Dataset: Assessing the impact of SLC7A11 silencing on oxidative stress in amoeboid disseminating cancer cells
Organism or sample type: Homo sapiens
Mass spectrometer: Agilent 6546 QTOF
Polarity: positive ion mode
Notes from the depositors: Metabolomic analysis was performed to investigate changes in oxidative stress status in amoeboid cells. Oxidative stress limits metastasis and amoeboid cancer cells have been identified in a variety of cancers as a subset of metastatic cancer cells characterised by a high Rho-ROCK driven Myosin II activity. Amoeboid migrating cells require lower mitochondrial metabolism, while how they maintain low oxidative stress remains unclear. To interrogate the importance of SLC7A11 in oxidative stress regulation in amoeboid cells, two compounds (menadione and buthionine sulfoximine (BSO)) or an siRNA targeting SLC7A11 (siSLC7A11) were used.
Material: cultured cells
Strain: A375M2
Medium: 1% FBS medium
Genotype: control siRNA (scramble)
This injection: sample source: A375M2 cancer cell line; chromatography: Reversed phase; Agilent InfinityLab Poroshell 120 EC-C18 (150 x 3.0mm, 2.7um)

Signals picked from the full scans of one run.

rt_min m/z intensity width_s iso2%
14.66 301.214 2.7e3 5 -
14.66 540.777 2.6e3 22 -
14.68 373.217 6.0e3 14 -
14.68 445.274 4.1e3 15 -
14.68 250.223 3.3e3 21 -
14.68 654.773 3.0e3 7 -
14.70 497.340 6.7e3 53 -
14.70 313.143 5.4e3 4 -
14.70 195.090 4.5e3 4 -
14.70 566.841 4.3e3 36 -
14.70 572.858 3.7e3 42 -
14.70 581.300 2.7e3 6 -
14.70 692.714 2.5e3 15 -
14.71 267.646 3.0e3 37 -
14.71 648.741 3.0e3 28 -
14.71 412.877 2.9e3 16 -
14.71 236.886 2.7e3 20 -
14.71 594.841 2.7e3 14 -
14.73 698.731 3.6e3 54 -
14.73 233.890 3.0e3 22 -
14.73 221.188 2.6e3 4 -
14.76 280.862 4.3e3 129 -
14.78 365.190 3.5e3 20 -
14.80 481.258 3.8e3 45 -
14.81 462.840 6.0e3 257 -
14.81 478.807 4.6e3 136 -
14.81 557.215 3.3e3 4 -
14.83 632.794 3.5e3 15 -
14.83 266.925 2.8e3 37 -
14.83 660.777 2.6e3 46 -
14.85 206.189 2.7e3 4 -
14.85 544.333 2.6e3 21 -
14.88 387.382 4.0e3 36 -
14.88 349.185 3.5e3 11 -
14.88 374.915 3.4e3 54 -
14.88 519.323 3.2e3 7 -
14.88 286.292 2.7e3 4 -
14.90 396.897 3.9e3 16 -
14.91 440.859 6.0e3 71 -
14.91 377.348 5.0e3 7 -
